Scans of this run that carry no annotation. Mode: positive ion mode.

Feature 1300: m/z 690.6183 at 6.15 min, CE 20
{"mz": [57.0344, 59.0501, 60.0536, 87.0448, 99.0813, 101.0965, 108.0865, 115.0757, 117.0914, 133.0864, 157.1226, 175.1329, 184.0732, 233.1749, 291.2173, 339.2906, 549.4886, 655.5065],
 "relInt": [17, 100, 6, 12, 10, 10, 13, 22, 56, 8, 6, 41, 21, 31, 10, 8, 17, 7]}

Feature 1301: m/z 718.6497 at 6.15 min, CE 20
{"mz": [57.0345, 59.0501, 87.0446, 99.0812, 101.0967, 108.0861, 115.0758, 117.0915, 137.1068, 157.1225, 175.1332, 184.0737, 195.1493, 224.1697, 233.1750, 291.2166, 577.5118],
 "relInt": [19, 100, 11, 9, 10, 7, 23, 50, 7, 8, 31, 38, 5, 5, 26, 7, 8]}

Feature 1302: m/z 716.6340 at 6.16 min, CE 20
{"mz": [57.0344, 59.0501, 63.9451, 89.0603, 101.0603, 115.0757, 117.0915, 133.0861, 175.1330, 184.0724, 233.1749, 575.5042],
 "relInt": [7, 34, 6, 9, 36, 6, 21, 7, 13, 5, 8, 100]}

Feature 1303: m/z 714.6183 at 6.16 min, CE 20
{"mz": [57.0344, 59.0501, 87.0450, 87.9138, 99.0808, 101.0602, 101.0967, 115.0759, 117.0914, 133.0867, 157.1230, 171.9913, 175.1336, 184.0735, 233.1764, 501.4171, 682.1840, 702.6697],
 "relInt": [13, 100, 15, 9, 18, 12, 15, 22, 64, 11, 14, 9, 23, 10, 26, 10, 11, 9]}

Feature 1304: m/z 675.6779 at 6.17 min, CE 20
{"mz": [57.0345, 59.0501, 87.0446, 99.0811, 101.0965, 108.0863, 115.0759, 117.0915, 118.0949, 137.1068, 157.1225, 166.1275, 175.1330, 184.0737, 204.1544, 233.1750, 234.1779, 291.2164],
 "relInt": [17, 100, 9, 7, 10, 7, 20, 52, 5, 6, 8, 5, 34, 8, 4, 30, 4, 7]}

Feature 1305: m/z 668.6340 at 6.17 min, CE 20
{"mz": [57.0346, 59.0501, 60.0565, 87.0449, 89.0605, 99.0811, 108.0863, 115.0760, 117.0916, 166.1285, 175.1330, 199.1332, 215.1271, 233.1747, 283.2639, 291.2169, 311.2942, 413.2596],
 "relInt": [13, 100, 12, 18, 8, 10, 8, 18, 61, 7, 29, 23, 8, 17, 41, 7, 28, 7]}

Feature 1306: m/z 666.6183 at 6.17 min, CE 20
{"mz": [57.0345, 59.0501, 60.0566, 71.0958, 115.0757, 115.0868, 117.0915, 175.1331, 176.1367, 233.1747, 291.2187, 351.3014, 352.3064, 369.3100, 370.3159, 466.3906, 554.3388, 610.4016],
 "relInt": [10, 100, 16, 73, 14, 25, 62, 30, 8, 20, 8, 21, 21, 16, 13, 10, 7, 11]}

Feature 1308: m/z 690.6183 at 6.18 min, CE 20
{"mz": [57.0344, 59.0501, 87.0450, 99.0810, 101.0968, 108.0862, 115.0757, 117.0915, 157.1225, 171.1382, 175.1331, 184.0732, 233.1743, 291.2173, 339.2899, 391.2595, 549.4879, 655.5076],
 "relInt": [15, 100, 14, 10, 10, 8, 17, 49, 9, 9, 30, 18, 26, 10, 10, 10, 22, 12]}

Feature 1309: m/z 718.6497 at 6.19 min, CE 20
{"mz": [57.0345, 59.0501, 87.0448, 99.0808, 101.0967, 108.0864, 115.0758, 117.0914, 157.1231, 166.1277, 175.1332, 184.0735, 195.1485, 233.1748, 291.2167, 349.2587, 577.5175],
 "relInt": [19, 100, 11, 10, 10, 11, 20, 52, 8, 7, 36, 35, 4, 30, 10, 5, 10]}

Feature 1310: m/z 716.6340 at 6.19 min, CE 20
{"mz": [57.0346, 59.0501, 63.9449, 87.0449, 89.0604, 99.0813, 101.0603, 115.0759, 117.0915, 133.0860, 175.1327, 233.1741, 291.2166, 575.5037],
 "relInt": [9, 59, 5, 8, 4, 5, 40, 15, 36, 8, 17, 15, 6, 100]}

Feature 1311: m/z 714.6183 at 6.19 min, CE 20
{"mz": [57.0344, 59.0501, 87.0447, 101.0597, 101.0965, 108.0859, 115.0757, 117.0914, 160.0237, 175.1333, 184.0729, 193.1653, 233.1756, 249.1732, 291.2149, 365.8290, 468.3008, 572.3000],
 "relInt": [17, 100, 9, 9, 13, 10, 24, 53, 8, 37, 12, 9, 28, 8, 12, 8, 10, 9]}

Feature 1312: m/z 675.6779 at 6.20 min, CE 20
{"mz": [57.0345, 59.0501, 87.0449, 99.0810, 101.0966, 108.0859, 115.0757, 117.0914, 118.0947, 137.1066, 157.1220, 166.1274, 175.1331, 184.0738, 195.1486, 233.1751, 291.2159],
 "relInt": [13, 100, 11, 7, 9, 9, 19, 59, 5, 6, 4, 4, 35, 10, 4, 23, 7]}

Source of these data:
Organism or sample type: Homo sapiens
Acquired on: Thermo Q Exactive Plus Orbitrap
Material: adipose tissue
Clinical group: obese
This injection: depot location: Visceral
Data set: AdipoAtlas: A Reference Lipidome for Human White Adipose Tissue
